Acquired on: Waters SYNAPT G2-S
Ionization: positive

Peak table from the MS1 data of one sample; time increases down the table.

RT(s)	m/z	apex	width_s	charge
228	291.135	3.2e2	1	-
230	291.133	3.1e2	1	-
235	291.133	3.8e2	1	-
237	230.048	3.4e2	1	-
238	124.038	2.6e2	1	-
238	291.136	2.6e2	4	-
241	171.110	3.5e2	4	-
246	171.110	3.6e2	3	-
248	291.130	3.3e2	1	-
248	446.262	3.0e2	2	-
248	171.111	4.9e2	1	-
249	355.124	2.8e2	1	-
250	171.148	3.2e2	1	-
251	291.133	4.3e2	4	-
252	171.112	2.8e2	1	-
252	279.089	2.7e2	3	-
254	230.049	3.2e2	1	-
256	377.170	2.7e2	1	-
259	69.033	2.6e2	3	-
262	491.271	2.7e2	2	-
264	189.056	3.0e2	3	-
264	150.111	2.6e2	1	-
273	189.056	3.1e2	2	-
273	171.112	3.8e2	1	-
275	171.111	3.8e2	1	-
275	447.246	2.9e2	1	-
277	421.232	2.6e2	2	-
278	189.055	2.6e2	1	-
279	230.052	3.0e2	2	-
280	291.136	3.8e2	2	-
281	446.261	2.7e2	1	-
284	171.147	2.9e2	1	-
285	355.127	2.7e2	1	-
285	447.244	3.5e2	1	-
285	355.124	3.2e2	2	-
286	171.110	3.8e2	2	-
286	447.251	2.6e2	1	-
286	230.050	3.0e2	2	1
287	447.245	4.3e2	1	-
287	491.273	3.6e2	1	-
288	333.140	2.6e2	1	-
289	446.259	2.7e2	1	-
289	171.111	3.0e2	3	-
292	446.264	3.4e2	1	-
292	355.128	2.9e2	2	-
293	230.050	3.9e2	2	-
293	171.147	2.9e2	1	-
294	355.124	3.4e2	2	-
294	446.262	3.5e2	1	-
295	491.271	3.5e2	1	-
295	421.234	2.7e2	3	-
295	421.229	2.7e2	5	-
295	171.111	3.3e2	3	-
299	491.267	3.4e2	7	-
299	355.126	2.9e2	5	-
301	189.056	3.3e2	1	-
302	448.245	2.6e2	1	-
302	355.123	2.6e2	1	-
302	170.127	2.6e2	2	-
302	111.091	2.7e2	2	-
304	446.260	2.9e2	1	-
305	447.241	2.9e2	2	-
305	230.049	3.6e2	3	-
305	355.126	2.5e2	3	-
306	171.112	2.9e2	1	-
306	421.232	4.8e2	1	-
306	491.272	3.4e2	2	1
308	446.265	2.9e2	1	-
310	333.144	3.2e2	4	-
312	333.144	3.2e2	4	-
312	447.249	3.1e2	2	-
313	421.232	4.5e2	1	-
313	170.126	3.0e2	1	-
315	355.124	3.2e2	4	-
315	315.134	3.0e2	2	-
316	446.261	3.7e2	2	-
316	171.112	3.3e2	2	-
317	422.235	2.7e2	3	-
317	170.127	2.6e2	5	-
317	333.145	2.9e2	4	-
317	171.147	2.6e2	4	-
317	446.267	2.6e2	1	-
319	503.280	2.7e2	1	-
321	365.205	3.6e2	3	-
323	446.264	3.4e2	1	-
324	355.125	3.2e2	1	1
324	448.245	3.0e2	1	-
324	171.111	2.9e2	5	-
324	189.056	3.3e2	2	-
325	491.275	4.8e2	6	-
327	355.126	3.8e2	2	-
328	279.091	2.6e2	2	-
328	195.111	2.7e2	1	-
328	171.150	2.9e2	1	-
328	170.128	4.4e2	1	-
329	447.241	3.0e2	1	-
329	171.147	3.0e2	1	-
330	446.262	3.6e2	3	-
331	421.231	4.2e2	3	-
331	171.112	3.5e2	4	-
